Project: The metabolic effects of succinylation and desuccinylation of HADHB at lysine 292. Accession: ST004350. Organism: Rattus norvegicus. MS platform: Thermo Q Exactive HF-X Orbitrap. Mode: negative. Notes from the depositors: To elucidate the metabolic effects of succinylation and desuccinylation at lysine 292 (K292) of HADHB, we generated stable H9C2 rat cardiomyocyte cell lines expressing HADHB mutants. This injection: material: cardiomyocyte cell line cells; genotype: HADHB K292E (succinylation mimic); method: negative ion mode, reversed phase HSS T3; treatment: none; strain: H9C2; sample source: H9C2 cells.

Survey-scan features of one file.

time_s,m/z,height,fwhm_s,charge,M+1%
447,597.252,9.5e5,7,-,-
447,653.301,8.0e5,11,-,-
447,415.034,6.6e5,13,-,-
447,631.210,6.4e5,6,-,-
447,275.219,6.3e5,5,-,-
447,378.179,4.5e5,8,-,-
447,610.544,4.2e5,5,-,-
447,412.306,4.0e5,3,-,-
447,379.286,3.8e5,11,-,-
448,351.164,4.2e6,8,1,19
448,216.202,2.1e6,4,-,-
448,436.972,1.7e6,14,-,-
448,487.158,1.3e6,22,-,-
448,465.981,8.6e5,14,-,-
448,280.814,7.2e5,6,-,-
448,561.234,5.7e5,21,-,-
448,439.971,5.6e5,12,-,-
449,467.006,1.8e6,11,-,-
449,309.243,1.5e6,5,-,-
449,647.108,1.5e6,5,-,-
449,649.109,9.6e5,5,-,-
449,427.181,7.9e5,3,-,-
449,467.980,7.6e5,11,-,-
449,448.995,7.1e5,12,-,-
449,279.090,6.2e5,3,-,-
449,432.025,6.1e5,4,-,-
449,450.993,6.0e5,15,-,-
449,385.254,6.0e5,7,-,-
449,601.045,5.4e5,13,-,-
449,327.289,5.0e5,16,-,-
449,650.104,4.6e5,4,-,-
449,463.011,4.9e6,12,1,16
449,381.232,2.7e6,9,1,28
449,461.013,2.5e6,11,1,22
449,325.273,2.1e6,17,-,-
449,327.254,1.7e6,16,-,-
449,384.312,8.7e5,4,-,-
449,360.268,7.5e5,3,-,-
449,255.197,7.5e5,9,-,-
449,357.012,7.1e5,20,-,-
449,496.971,6.5e5,11,-,-
449,381.140,5.7e5,3,-,-
449,764.530,5.7e5,6,-,-
449,402.985,5.1e5,3,-,-
449,417.032,4.2e5,13,-,-
449,469.000,4.2e5,10,-,-
449,282.994,3.9e5,11,-,-
449,762.504,3.8e5,7,-,-
449,85.003,3.7e5,11,-,-
450,84.008,4.5e6,3,-,-
450,358.243,2.4e6,5,1,22
450,433.047,1.6e6,9,-,-
450,381.197,1.2e6,5,-,-
450,341.305,8.7e5,5,-,-
450,233.153,8.6e5,5,-,-
450,432.052,7.3e5,10,-,-
450,601.243,7.2e5,11,-,-
450,498.969,6.8e5,11,-,-
450,476.921,6.3e5,14,-,-
450,434.019,5.0e5,11,-,-
450,143.070,4.7e5,10,-,-
450,367.358,4.5e5,26,-,-
450,383.316,4.0e5,27,-,-
450,201.956,4.0e5,9,-,-
450,157.122,3.9e5,7,-,-
450,469.979,3.7e5,3,-,-
451,313.079,3.8e6,7,-,-
451,297.047,3.6e6,7,1,32
451,310.177,1.3e6,5,-,-
451,91.021,1.3e6,8,-,-
451,371.064,9.1e5,11,1,33
451,314.078,8.7e5,7,-,-
451,377.181,8.4e5,8,-,-
451,472.927,7.8e5,20,-,-
451,315.075,6.4e5,11,-,-
451,296.205,5.5e5,3,-,-
451,237.131,4.8e5,8,-,-
451,315.057,3.7e5,5,-,-
452,130.040,4.7e6,3,-,-
452,157.051,3.9e6,3,-,-
452,133.051,3.3e6,5,-,-
452,172.062,3.0e6,4,-,-
452,186.077,2.9e6,3,-,-
452,120.055,2.8e6,3,-,-
452,92.024,2.7e6,5,-,-
452,147.067,2.4e6,11,-,-
452,118.040,2.4e6,3,-,-
452,132.055,2.2e6,3,-,-
452,171.067,2.1e6,3,-,-
452,134.035,1.9e6,3,-,-
452,213.089,1.8e6,3,-,-
452,159.067,1.6e6,5,-,-
452,121.051,1.6e6,3,-,-
452,91.029,1.3e6,5,-,-
452,124.051,1.2e6,4,-,-
452,155.035,7.0e5,5,-,-
452,93.000,5.4e5,11,-,-
452,354.266,4.0e5,8,-,-
453,367.244,2.4e6,3,-,-
453,321.208,1.6e6,11,-,-
